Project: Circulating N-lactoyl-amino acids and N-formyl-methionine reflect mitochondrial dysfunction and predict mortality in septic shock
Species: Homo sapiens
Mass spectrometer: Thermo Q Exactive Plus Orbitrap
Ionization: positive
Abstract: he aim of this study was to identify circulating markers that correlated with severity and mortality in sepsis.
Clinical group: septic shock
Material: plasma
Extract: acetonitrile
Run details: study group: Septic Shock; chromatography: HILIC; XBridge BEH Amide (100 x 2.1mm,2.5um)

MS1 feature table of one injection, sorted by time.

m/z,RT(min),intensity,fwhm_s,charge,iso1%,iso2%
257.074,6.95,1.9e5,27,-,-,-
104.992,6.95,1.8e5,78,-,-,-
135.096,6.95,1.2e5,28,-,-,-
174.087,6.95,9.0e4,26,-,-,-
457.021,6.95,8.4e4,64,-,-,-
249.072,6.95,7.2e4,9,-,-,-
472.985,6.95,6.6e4,22,-,-,-
301.170,6.97,9.1e5,9,1,5,-
295.150,6.97,8.6e5,9,1,13,-
236.998,6.97,2.8e5,71,-,-,-
164.921,6.97,8.5e4,71,-,-,-
300.167,6.97,6.5e4,7,-,-,-
239.139,6.99,3.0e5,9,1,12,-
133.080,6.99,1.9e5,32,-,-,-
332.193,6.99,1.4e5,7,-,-,-
252.972,6.99,6.4e4,77,-,-,-
689.210,7.01,8.6e4,6,-,-,-
219.134,7.03,4.6e5,7,1,10,-
255.134,7.03,3.7e5,9,1,14,-
202.119,7.03,1.9e5,7,-,-,-
269.122,7.03,1.3e5,7,-,-,-
248.137,7.03,1.3e5,7,-,-,-
315.186,7.05,1.1e6,7,1,5,-
309.166,7.05,1.1e6,7,1,12,-
110.071,7.05,7.9e5,20,1,6,-
291.155,7.05,2.3e5,6,-,-,-
297.175,7.05,1.8e5,7,-,-,-
205.068,7.05,1.5e5,62,-,-,-
255.047,7.05,1.1e5,20,-,-,-
319.161,7.05,9.7e4,11,-,-,-
199.119,7.05,8.1e4,6,-,-,-
318.177,7.05,8.1e4,10,-,-,-
243.109,7.05,7.4e4,12,-,-,-
314.182,7.05,6.7e4,7,-,-,-
278.987,7.07,7.4e5,12,1,6,12
122.081,7.07,7.2e5,24,-,-,-
284.995,7.07,3.7e5,17,-,-,-
306.977,7.07,1.1e5,16,-,-,-
300.969,7.07,8.2e4,11,-,-,-
359.124,7.07,8.1e4,21,-,-,-
527.158,7.09,7.1e4,9,-,-,-
322.077,7.09,6.6e4,6,-,-,-
169.058,7.11,8.6e4,17,-,-,-
196.010,7.13,4.7e5,9,-,-,-
193.010,7.13,2.6e5,7,-,-,-
93.065,7.13,1.9e5,60,-,-,-
120.066,7.13,1.8e5,11,-,-,-
304.161,7.13,1.7e5,7,-,-,-
182.081,7.13,1.1e5,21,-,-,-
192.032,7.13,9.1e4,30,-,-,-
120.011,7.13,8.8e4,12,-,-,-
151.983,7.13,7.8e4,12,-,-,-
504.180,7.13,7.5e4,6,-,-,-
177.999,7.13,7.3e4,12,-,-,-
233.150,7.16,1.1e6,6,1,11,-
144.102,7.16,1.4e5,9,-,-,-
266.161,7.16,1.3e5,9,-,-,-
109.060,7.16,1.2e5,9,-,-,-
166.086,7.16,1.2e5,11,-,-,-
148.060,7.16,1.0e5,26,-,-,-
132.102,7.16,7.9e4,29,-,-,-
225.123,7.18,1.1e6,7,1,12,-
204.134,7.18,4.0e5,9,1,9,-
223.074,7.18,2.5e5,12,-,-,-
226.116,7.18,7.2e4,12,-,-,-
75.055,7.20,3.1e5,26,-,-,-
245.057,7.20,7.7e4,11,-,-,-
724.722,7.22,8.9e5,15,2,86,-
128.953,7.22,7.2e5,22,-,-,-
205.118,7.22,6.4e5,10,1,11,-
74.096,7.22,2.5e5,7,-,-,-
302.134,7.22,2.3e5,16,1,12,-
222.115,7.22,1.1e5,10,-,-,-
299.095,7.22,9.5e4,14,-,-,-
342.138,7.22,9.2e4,12,-,-,-
735.713,7.22,8.6e4,9,2,73,-
227.100,7.22,8.2e4,10,-,-,-
178.107,7.24,1.0e6,11,1,7,-
88.076,7.24,5.1e5,5,-,-,-
300.091,7.24,3.3e5,14,-,-,-
284.121,7.24,1.2e5,23,-,-,-
316.142,7.24,1.0e5,14,-,-,-
370.073,7.24,7.3e4,10,-,-,-
92.071,7.24,6.4e4,12,-,-,-
197.115,7.26,4.3e5,11,-,-,-
146.081,7.26,1.1e5,19,-,-,-
142.086,7.26,9.3e4,12,-,-,-
196.127,7.28,9.4e5,11,1,7,-
218.100,7.28,4.4e5,11,1,10,-
196.106,7.28,3.7e5,12,1,17,-
196.103,7.28,2.6e5,10,-,-,-
196.210,7.28,1.9e5,6,-,-,-
196.028,7.28,1.8e5,12,-,-,-
196.148,7.28,1.6e5,5,-,-,-
196.135,7.28,1.6e5,9,-,-,-
196.098,7.28,1.5e5,9,-,-,-
160.097,7.28,1.4e5,11,-,-,-
274.095,7.28,7.1e4,12,-,-,-
73.028,7.28,6.4e4,11,-,-,-
124.087,7.30,1.6e5,6,-,-,-
134.081,7.30,9.3e4,12,-,-,-
233.125,7.30,8.3e4,6,-,-,-
196.138,7.32,8.0e4,12,-,-,-
184.073,7.36,4.8e5,16,1,6,-
304.161,7.36,2.4e5,8,-,-,-
304.186,7.36,6.7e4,6,-,-,-
263.160,7.42,4.6e5,11,1,13,-
279.155,7.42,2.8e5,13,1,14,-
262.140,7.45,4.0e5,13,1,11,-
276.155,7.45,1.7e5,9,1,12,-
168.946,7.45,7.7e4,53,-,-,-
182.102,7.49,6.6e4,13,-,-,-
142.939,7.51,7.7e4,72,-,-,-
234.918,7.51,6.4e4,55,-,-,-
238.155,7.55,2.3e5,15,1,14,-
158.129,7.55,2.1e5,12,1,8,-
172.108,7.55,1.4e5,10,-,-,-
375.223,7.55,1.1e5,8,-,-,-
188.115,7.55,1.0e5,8,-,-,-
70.065,7.55,9.5e4,13,-,-,-
128.953,7.57,9.6e5,45,-,-,-
204.148,7.57,4.2e5,10,1,5,-
347.167,7.57,9.1e4,10,-,-,-
71.060,7.57,8.2e4,12,-,-,-
259.140,7.57,7.3e4,13,-,-,-
186.912,7.59,1.8e5,56,-,-,-
219.170,7.59,1.1e5,10,-,-,-
244.165,7.59,7.0e4,14,-,-,-
399.144,7.62,3.5e5,19,1,17,5
144.927,7.62,3.2e5,68,-,-,-
689.210,7.62,9.4e4,9,1,23,-
226.904,7.62,6.5e4,47,-,-,-
202.886,7.62,6.4e4,55,-,-,-
254.150,7.64,7.4e5,10,1,13,-
247.165,7.66,4.2e5,9,1,10,-
242.642,7.68,1.0e5,9,2,31,-
233.149,7.77,1.6e5,14,1,11,-
142.948,7.79,1.0e6,55,-,-,-
164.930,7.79,7.0e5,52,-,-,-
224.139,7.79,2.4e5,13,1,11,-
284.160,7.79,1.1e5,12,1,13,-
359.124,7.79,8.2e4,39,-,-,-
188.139,7.81,3.7e5,9,1,7,-
279.686,7.83,1.1e5,13,2,34,-
284.889,7.85,1.0e5,51,-,-,-
278.881,7.85,7.7e4,49,-,-,-
220.925,7.88,1.6e5,37,-,-,-
158.922,7.88,1.2e5,265,-,-,-
242.907,7.88,6.4e4,40,-,-,-
122.081,7.90,8.1e5,49,1,5,-
262.907,7.90,2.5e5,49,-,-,-
180.904,7.90,2.3e5,56,-,-,-
289.151,7.90,1.1e5,12,-,-,-
367.991,7.90,1.1e5,78,-,-,-
88.076,7.92,5.7e5,45,-,-,-
309.165,7.92,2.6e5,9,1,14,-
293.170,7.92,7.9e4,8,-,-,-
204.134,7.92,6.9e4,8,-,-,-
174.124,7.98,1.6e5,24,-,-,-
144.113,7.98,8.0e4,11,-,-,-
70.065,8.00,2.6e5,5,-,-,-
219.083,8.05,3.2e5,9,-,-,-
175.105,8.05,8.2e4,16,-,-,-
197.101,8.07,1.1e6,12,1,7,-
88.076,8.07,6.1e5,5,-,-,-
175.129,8.07,2.9e5,15,-,-,-
145.108,8.07,2.0e5,10,-,-,-
213.075,8.07,1.7e5,10,-,-,-
177.061,8.07,1.6e5,14,-,-,-
175.197,8.07,1.3e5,15,-,-,-
295.078,8.07,1.1e5,10,-,-,-
148.108,8.07,8.8e4,6,-,-,-
235.057,8.07,8.3e4,10,-,-,-
179.090,8.07,7.2e4,12,-,-,-
74.096,8.09,2.5e5,52,-,-,-
218.150,8.09,1.2e5,19,-,-,-
158.092,8.11,6.3e5,17,1,7,-
349.230,8.11,1.7e5,9,-,-,-
157.108,8.11,1.1e5,19,-,-,-
147.105,8.11,9.3e4,9,-,-,-
114.103,8.11,7.9e4,16,-,-,-
99.092,8.13,6.0e5,5,-,-,-
70.065,8.13,5.1e5,11,1,11,-
117.074,8.13,4.3e5,29,-,-,-
112.087,8.13,3.0e5,14,-,-,-
252.134,8.13,2.3e5,9,1,13,-
155.079,8.13,2.0e5,29,-,-,-
85.076,8.13,1.5e5,20,-,-,-
117.102,8.13,1.5e5,15,-,-,-
146.092,8.13,9.8e4,10,-,-,-
174.088,8.13,9.0e4,16,-,-,-
137.071,8.13,7.9e4,130,-,-,-
327.009,8.13,7.7e4,25,-,-,-
409.012,8.13,6.2e4,20,-,-,-
129.102,8.15,7.5e5,17,1,8,22
100.076,8.15,4.0e5,7,-,-,-
175.041,8.15,1.2e5,15,-,-,-
74.024,8.15,9.7e4,17,-,-,-
82.065,8.15,7.4e4,15,-,-,-
479.123,8.15,7.3e4,11,-,-,-
